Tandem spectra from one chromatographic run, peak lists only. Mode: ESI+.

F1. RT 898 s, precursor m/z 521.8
409.6, 100
395.6, 46
297.7, 9
350.5, 8
504.5, 8
408.8, 7
381.6, 7
351.3, 6
505.2, 5
394.7, 5
522.1, 4
333.5, 4
512.6, 4
391.8, 4
365.5, 4
279.6, 3
298.8, 3
502.8, 3

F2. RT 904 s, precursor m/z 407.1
406.8, 100
317.4, 82
380.1, 79
389.2, 68
294.8, 61
275.6, 51
346.7, 47
292.5, 42
164.7, 39
389.9, 31
128.6, 30
374.5, 29
336.0, 26
361.3, 22
276.6, 21
166.7, 21
208.4, 21
320.8, 20

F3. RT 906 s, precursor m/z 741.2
741.0, 100
558.6, 16
697.7, 12
691.0, 12
695.1, 10
324.9, 7
462.5, 5
677.7, 4
731.6, 4

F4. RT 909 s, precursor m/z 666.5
334.5, 100
612.1, 51
544.9, 31
523.7, 15
608.7, 14
387.3, 14
578.2, 14
605.2, 10
476.6, 8

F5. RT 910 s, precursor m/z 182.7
122.9, 100
164.7, 85
182.8, 84
154.7, 45
112.8, 10
126.8, 6
150.3, 5
140.6, 4
118.8, 4
153.9, 4
165.5, 3
124.8, 3
169.0, 3
94.8, 2
122.2, 2

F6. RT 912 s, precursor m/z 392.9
279.7, 100
148.9, 87
278.6, 62
149.8, 48
261.5, 36
166.7, 28
167.7, 27
260.8, 25
260.1, 24
280.6, 10
150.8, 7
112.7, 4
168.6, 4
111.9, 3
166.0, 3
259.1, 3
113.3, 2

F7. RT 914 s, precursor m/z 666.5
666.2, 100
648.9, 49
666.9, 49
610.0, 45
563.7, 43
617.4, 40
541.8, 37
461.9, 34
553.6, 32
326.0, 20
398.0, 5

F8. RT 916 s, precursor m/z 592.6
573.8, 100
421.4, 86
465.3, 76
507.0, 72
431.9, 37
435.2, 34
389.7, 25
574.8, 17
560.0, 14
534.1, 13

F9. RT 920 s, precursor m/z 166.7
166.9, 100
148.7, 37
119.9, 15
138.9, 10
120.8, 6
121.5, 5
106.9, 3
147.9, 3
108.9, 2
110.7, 2
83.6, 2
101.9, 2
122.9, 2
88.0, 1
163.1, 1

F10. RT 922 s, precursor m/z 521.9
409.6, 100
395.6, 34
521.9, 10
351.1, 8
297.4, 7
333.5, 6
394.7, 6
408.6, 4
287.4, 4
504.6, 3
300.0, 3
381.5, 3
331.7, 2
365.3, 2
221.9, 2

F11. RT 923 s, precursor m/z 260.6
260.8, 100
242.7, 41
232.8, 9
224.7, 8
135.8, 7
182.8, 5
245.4, 4
241.7, 4
213.6, 4
184.9, 3
168.7, 2
196.7, 2
176.1, 2
215.7, 2
223.7, 2
244.0, 2
164.6, 1
154.5, 1

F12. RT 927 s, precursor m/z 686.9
430.7, 100
429.8, 58
428.8, 45
431.8, 39
358.6, 23
360.4, 20
356.8, 16
359.5, 13
355.7, 11
354.8, 9
357.7, 9
446.6, 7
668.7, 7
448.0, 6
298.4, 5
284.7, 5
463.2, 4
372.9, 4

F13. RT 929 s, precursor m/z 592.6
479.7, 100
508.9, 88
593.0, 72
430.3, 53
493.8, 47
479.0, 46
574.0, 25
355.6, 24
403.8, 24
565.3, 23
506.1, 21
546.9, 17
459.7, 11
465.2, 9
388.7, 8
531.8, 7
548.1, 6
462.9, 6

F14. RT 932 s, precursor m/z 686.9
430.8, 100
429.8, 45
428.8, 39
431.8, 16
360.4, 13
358.5, 11
359.3, 10
668.5, 8
356.9, 8
355.8, 6
462.5, 5
686.9, 5
354.8, 5
685.1, 4
270.7, 4
373.4, 3
446.7, 3
460.8, 3

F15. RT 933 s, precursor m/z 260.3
242.5, 100
232.7, 52
182.5, 35
135.8, 30
184.6, 16
196.9, 16
210.9, 15
224.7, 14
246.7, 11
245.5, 11
214.8, 10
195.8, 8
223.9, 8
199.9, 8
194.7, 8
157.8, 8
231.7, 7
244.2, 6

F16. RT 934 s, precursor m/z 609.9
354.8, 100
284.7, 16
386.3, 11
372.3, 11
298.5, 10
370.6, 9
238.5, 7
609.9, 7
576.7, 5
268.8, 4

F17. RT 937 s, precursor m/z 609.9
354.7, 100
298.5, 16
386.3, 11
284.7, 10
370.6, 8
238.5, 8
609.8, 8
576.8, 6
372.3, 5
592.6, 3
266.8, 3

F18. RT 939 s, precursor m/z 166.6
166.8, 100
148.7, 74
119.7, 13
120.9, 12
106.8, 6
149.7, 6
138.8, 6
83.8, 4
111.0, 4
94.7, 3
108.7, 3
152.5, 2
96.7, 2
137.6, 2
103.6, 2
133.1, 2

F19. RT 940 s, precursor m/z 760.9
298.6, 100
504.7, 85
299.6, 46
300.6, 44
502.7, 38
430.8, 36
503.8, 26
428.7, 25
505.8, 18
429.8, 16
358.3, 14
360.4, 13
742.7, 13
301.6, 12
359.5, 11
282.8, 10
414.7, 7
312.5, 7

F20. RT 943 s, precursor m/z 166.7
166.8, 100
148.7, 63
119.8, 10
108.6, 9
83.6, 8
122.7, 6
137.7, 5
138.8, 5
149.7, 5
165.1, 4
152.7, 4
106.7, 3
94.8, 2
134.7, 2

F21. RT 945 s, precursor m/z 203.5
186.6, 100
185.7, 40
168.7, 35
184.4, 6
167.5, 5
158.6, 4
156.8, 3
143.6, 2
146.9, 2
162.0, 2
160.1, 2
176.4, 2

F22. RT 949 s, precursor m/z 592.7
593.0, 100
465.3, 37
475.6, 25
216.6, 23
421.0, 20
466.6, 19
261.6, 17
351.5, 17
547.9, 6

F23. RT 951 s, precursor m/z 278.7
204.6, 100
166.6, 94
260.7, 43
279.0, 29
148.8, 25
237.0, 20
259.8, 14
203.9, 11
219.1, 9
180.6, 8
261.8, 7
222.7, 7
221.9, 7
178.8, 6
258.5, 6
231.9, 6
162.6, 5
105.9, 5

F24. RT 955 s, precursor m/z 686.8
430.7, 100
428.8, 44
429.8, 32
431.7, 12
356.8, 10
358.4, 9
360.4, 7
354.7, 6
359.4, 6
668.3, 5
355.8, 4
298.5, 4
286.5, 3
686.7, 3
652.7, 3
370.8, 2
460.2, 2
445.7, 2

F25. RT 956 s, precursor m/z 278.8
204.5, 100
278.9, 50
166.6, 40
148.8, 29
260.7, 15
250.9, 9
261.7, 9
194.6, 7
196.8, 7
83.7, 7
153.1, 6
202.8, 5
225.1, 5
170.5, 5
190.7, 5
216.6, 4
259.7, 4
163.0, 4

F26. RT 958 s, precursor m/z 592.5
465.4, 100
479.0, 88
578.2, 52
421.4, 49
520.0, 45
573.8, 38
492.1, 30
480.6, 28
422.8, 18
433.3, 16
403.2, 15
565.8, 14
562.3, 14
549.3, 9

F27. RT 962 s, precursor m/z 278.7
278.8, 100
166.6, 74
204.5, 63
260.7, 63
148.8, 41
135.7, 10
229.0, 9
122.7, 9
222.7, 8
220.5, 7
249.0, 7
242.7, 7
232.6, 5
217.5, 5
161.0, 4
247.5, 4
136.6, 4
180.6, 3

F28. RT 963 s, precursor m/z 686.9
430.8, 100
428.8, 40
429.9, 34
431.8, 11
356.8, 11
359.7, 9
360.5, 8
358.3, 8
446.7, 7
444.9, 5
361.6, 4
668.8, 3
652.5, 3
355.0, 3
460.2, 3
448.1, 3
461.2, 2

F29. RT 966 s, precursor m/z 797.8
797.7, 100
751.8, 81
692.4, 57
715.6, 20
647.0, 19
515.9, 17
781.3, 4

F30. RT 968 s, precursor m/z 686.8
430.8, 100
428.8, 38
429.8, 34
356.9, 11
358.6, 11
360.5, 10
354.8, 6
668.5, 6
359.7, 6
431.8, 5
446.7, 4
355.8, 4
448.1, 3
388.3, 3
462.5, 2
357.8, 2

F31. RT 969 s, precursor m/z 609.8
354.8, 100
284.6, 18
298.3, 14
386.3, 9
370.6, 6
238.5, 6
372.4, 5
609.8, 5
576.6, 5
592.5, 3
414.8, 3
354.0, 3
385.2, 2
506.2, 2

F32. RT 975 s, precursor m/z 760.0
298.5, 100
503.7, 70
299.6, 44
504.7, 32
502.6, 30
428.8, 28
429.8, 27
300.5, 21
430.7, 20
358.4, 18
359.5, 13
312.5, 10
280.8, 10
360.4, 8
266.7, 8
284.6, 7
741.6, 7
760.0, 7

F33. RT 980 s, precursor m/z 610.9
354.8, 100
355.8, 41
386.3, 14
370.8, 13
610.8, 12
576.8, 11
593.6, 8
592.7, 7
298.4, 7
372.4, 6
284.8, 5
285.6, 5
238.4, 5
387.4, 5
608.9, 4
373.3, 4
371.6, 3
299.4, 3

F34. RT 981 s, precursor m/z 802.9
727.7, 100
471.9, 86
757.7, 59
785.4, 56
802.8, 54
620.4, 52
498.1, 47
713.1, 46
788.4, 39
745.8, 32
645.2, 28
561.1, 23
781.9, 22
351.4, 20
784.5, 17
636.7, 16
677.2, 11
743.2, 9

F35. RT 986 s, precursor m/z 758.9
298.5, 100
502.7, 79
428.7, 30
503.7, 21
299.5, 20
358.4, 17
280.8, 11
429.8, 10
740.7, 9
359.4, 7
757.1, 6
758.9, 6
312.5, 5
354.8, 5
266.8, 5
414.8, 5
297.4, 4
357.7, 4

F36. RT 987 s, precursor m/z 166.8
166.9, 100
148.8, 26
120.8, 9
149.8, 8
138.8, 5
152.6, 5
162.7, 4
119.9, 4
147.9, 3
106.8, 3
96.8, 3
104.8, 3
84.7, 3
102.5, 2
83.8, 2
94.7, 2
139.4, 2
74.0, 2

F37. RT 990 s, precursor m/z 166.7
166.9, 100
148.6, 40
139.0, 7
120.7, 6
152.5, 5
106.4, 4
138.1, 4
147.9, 4
119.8, 3
122.8, 3
108.7, 3
104.7, 2
153.7, 2
149.9, 2
85.9, 2
123.8, 2
142.4, 2
133.0, 2

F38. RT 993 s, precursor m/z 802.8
731.4, 100
803.1, 70
737.9, 65
702.6, 57
686.9, 51
757.2, 49
756.2, 43
682.5, 37
723.0, 36
689.5, 23

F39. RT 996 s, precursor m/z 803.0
803.1, 100
412.9, 67
429.3, 44
711.1, 40
630.2, 32
672.9, 23
773.3, 22
560.8, 17
672.0, 16
785.5, 16
737.0, 15
562.8, 13
703.9, 9
797.7, 8
640.2, 6
719.3, 5

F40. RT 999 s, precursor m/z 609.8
354.7, 100
386.4, 13
298.6, 11
284.7, 10
238.4, 7
609.8, 5
370.8, 5
372.6, 4
592.6, 3
372.0, 3
576.6, 3
268.8, 2
414.8, 2
488.9, 2

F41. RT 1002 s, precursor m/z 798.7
589.8, 100
752.9, 71
799.0, 51
789.5, 49
503.7, 45
501.9, 41
781.2, 34
653.0, 34
441.7, 34
725.4, 33
526.7, 28
700.3, 23
777.8, 21
670.7, 15
710.6, 14
686.9, 13
591.0, 11

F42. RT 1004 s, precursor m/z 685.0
428.7, 100
429.8, 78
358.4, 41
359.5, 18
684.8, 17
354.7, 10
355.9, 8
357.2, 5
224.7, 5
666.7, 4
371.6, 4
683.1, 4
444.7, 4
238.4, 4
461.3, 3
298.8, 3
372.6, 3
343.2, 3

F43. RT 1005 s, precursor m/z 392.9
279.7, 100
148.8, 62
278.6, 47
261.5, 45
149.9, 32
260.5, 27
166.7, 26
167.7, 18
150.9, 11
259.5, 9
168.6, 7
280.6, 7
257.9, 5
113.5, 4
111.9, 3
162.9, 3
165.6, 2
112.6, 2

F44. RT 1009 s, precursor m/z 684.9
428.7, 100
429.7, 37
358.5, 19
354.9, 12
359.5, 8
460.1, 5
372.6, 4
683.1, 4
355.7, 3
444.8, 3
298.5, 3
386.6, 3
373.6, 2
371.9, 2

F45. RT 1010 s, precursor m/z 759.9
298.5, 100
503.8, 66
299.5, 39
429.7, 34
502.8, 31
428.7, 30
300.4, 22
358.7, 19
504.7, 17
430.8, 10
313.5, 9
741.6, 8
355.8, 7
280.9, 7
266.7, 7
359.5, 6
297.0, 6
284.5, 6

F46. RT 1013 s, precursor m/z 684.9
428.8, 100
429.8, 34
358.4, 17
354.8, 13
359.4, 11
446.2, 4
284.7, 3
444.9, 3
355.8, 3
460.2, 3
666.9, 2
684.9, 2

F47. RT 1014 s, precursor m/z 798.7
798.7, 100
600.3, 92
781.2, 91
660.9, 50
398.8, 49
737.8, 43
657.7, 24
459.0, 22
687.4, 21
590.6, 17
700.7, 14

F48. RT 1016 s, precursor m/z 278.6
166.7, 100
204.5, 80
260.4, 71
278.8, 53
149.1, 44
220.8, 19
250.4, 15
122.8, 12
217.6, 12
277.0, 12
209.8, 11
242.2, 9
178.6, 8
222.7, 8
191.5, 6
203.2, 5
246.1, 5
220.0, 4

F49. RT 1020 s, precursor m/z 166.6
166.9, 100
148.7, 49
138.8, 14
120.8, 5
149.7, 5
152.5, 4
124.4, 3
99.8, 3
74.6, 3
163.2, 3
130.8, 2
122.7, 2
164.9, 2
96.9, 2
83.7, 2
151.5, 2
123.7, 1
110.7, 1

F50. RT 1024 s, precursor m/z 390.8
148.9, 100
278.6, 82
166.6, 59
260.4, 25
180.6, 3
112.6, 3
162.8, 3
259.5, 2

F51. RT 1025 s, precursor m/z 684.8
428.8, 100
429.8, 30
358.4, 16
354.7, 14
359.5, 9
428.1, 7
460.4, 5
355.5, 5
444.8, 4
666.4, 4
298.4, 3
372.3, 3
268.8, 3
414.4, 2
238.7, 2

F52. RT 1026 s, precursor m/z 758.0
298.6, 100
502.7, 44
428.8, 38
358.5, 35
297.9, 23
266.8, 11
357.9, 9
280.9, 8
354.8, 7
282.7, 7
758.0, 5
344.5, 5
740.7, 4
372.7, 4
294.9, 4
697.7, 4
342.5, 3
296.5, 3

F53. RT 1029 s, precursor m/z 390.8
148.9, 100
278.6, 84
166.6, 49
260.5, 17
259.7, 4
112.4, 4
163.1, 4
259.0, 2

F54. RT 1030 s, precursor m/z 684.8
428.8, 100
429.8, 21
358.4, 12
354.8, 8
683.0, 6
666.5, 5
359.2, 4
355.8, 3
357.8, 3
460.4, 3
444.6, 2

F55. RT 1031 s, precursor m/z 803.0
413.0, 100
803.1, 70
770.7, 42
757.0, 34
690.2, 33
690.9, 25
766.4, 18
773.9, 16
554.7, 9
657.6, 9
413.7, 8
739.4, 3

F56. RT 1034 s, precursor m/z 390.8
148.9, 100
278.6, 82
166.6, 51
260.4, 19
112.5, 4
180.6, 4
259.3, 2
162.8, 2

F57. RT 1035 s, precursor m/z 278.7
148.8, 100
166.7, 73
278.9, 72
260.8, 65
204.6, 58
247.0, 43
222.8, 20
130.8, 18
264.7, 16
270.7, 13
259.8, 13
146.0, 11
193.0, 7
206.6, 7
241.5, 6
250.6, 6
196.7, 5
147.9, 3

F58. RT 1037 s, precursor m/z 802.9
802.8, 100
741.1, 78
689.7, 57
471.9, 34
729.1, 28
503.9, 25
780.1, 24
713.3, 21
691.4, 21
784.3, 20
282.7, 19
492.8, 11
281.5, 11
493.8, 10
784.9, 6
770.8, 6
573.3, 4

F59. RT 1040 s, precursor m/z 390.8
148.9, 100
278.6, 76
166.6, 55
260.4, 22
112.5, 5
277.7, 4
180.7, 3
259.4, 3

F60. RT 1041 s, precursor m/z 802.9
532.9, 100
690.1, 76
669.1, 70
413.0, 52
803.1, 49
351.8, 47
770.8, 39
712.9, 35
655.7, 33
588.8, 29
734.1, 17
752.1, 13
640.9, 9
696.1, 8
785.2, 7

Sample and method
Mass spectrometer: LCQ Advantage
Study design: Pseudomonas aeruginosa PA14 was grown with or without the bile acid taurolithocholic acid (TLCA) to see how it alters specialized metabolism. Extracts were separated into fractions A-G and analysed by tandem MS, with media-only and media plus TLCA controls.
Sample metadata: run type: medium control; treatment: taurolithocholic acid (TLCA)
Title: Biofilm inhibitor taurolithocholic acid alters colony morphology, specialized metabolism, and virulence of Pseudomonas aeruginosa
